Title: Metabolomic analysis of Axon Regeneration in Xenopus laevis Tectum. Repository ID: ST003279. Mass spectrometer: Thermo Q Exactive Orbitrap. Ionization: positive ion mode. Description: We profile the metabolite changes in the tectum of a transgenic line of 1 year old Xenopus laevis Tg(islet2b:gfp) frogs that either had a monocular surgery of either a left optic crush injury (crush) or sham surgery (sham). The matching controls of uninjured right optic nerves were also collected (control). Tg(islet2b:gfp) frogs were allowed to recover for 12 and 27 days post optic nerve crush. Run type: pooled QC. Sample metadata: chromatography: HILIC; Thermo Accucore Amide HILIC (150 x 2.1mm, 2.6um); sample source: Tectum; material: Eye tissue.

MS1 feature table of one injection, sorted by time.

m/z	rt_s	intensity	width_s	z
95.061	875	1.4e5	3	-
268.211	875	1.4e5	4	-
328.232	875	1.4e5	4	-
172.169	875	1.4e5	5	-
251.184	875	1.4e5	6	-
374.340	875	1.4e5	9	-
242.925	875	1.3e5	7	-
277.104	875	1.3e5	6	-
210.133	875	1.3e5	5	-
495.088	875	1.3e5	12	-
218.107	875	1.3e5	8	-
285.327	875	1.3e5	7	-
214.216	875	1.3e5	6	-
148.133	875	1.2e5	5	-
134.096	875	1.2e5	5	-
87.100	878	1.1e6	7	-
106.046	878	5.1e5	4	-
685.390	878	4.6e5	4	-
81.045	878	4.2e5	4	-
537.338	878	4.0e5	7	-
123.079	878	3.7e5	4	-
87.092	878	3.5e5	4	-
121.016	878	3.3e5	4	-
393.208	878	2.7e5	7	1
449.286	878	2.4e5	4	1
368.424	878	2.1e5	7	-
84.064	878	1.9e5	6	-
101.107	878	1.9e5	7	-
713.442	878	1.9e5	7	-
242.283	878	1.9e5	7	-
642.367	878	1.9e5	9	-
81.988	878	1.8e5	4	-
669.416	878	1.8e5	9	1
284.322	878	1.7e5	7	-
598.341	878	1.6e5	6	-
334.337	878	1.5e5	6	-
318.291	878	1.4e5	8	-
631.299	878	1.4e5	9	-
278.116	878	1.4e5	10	-
106.086	878	1.4e5	5	-
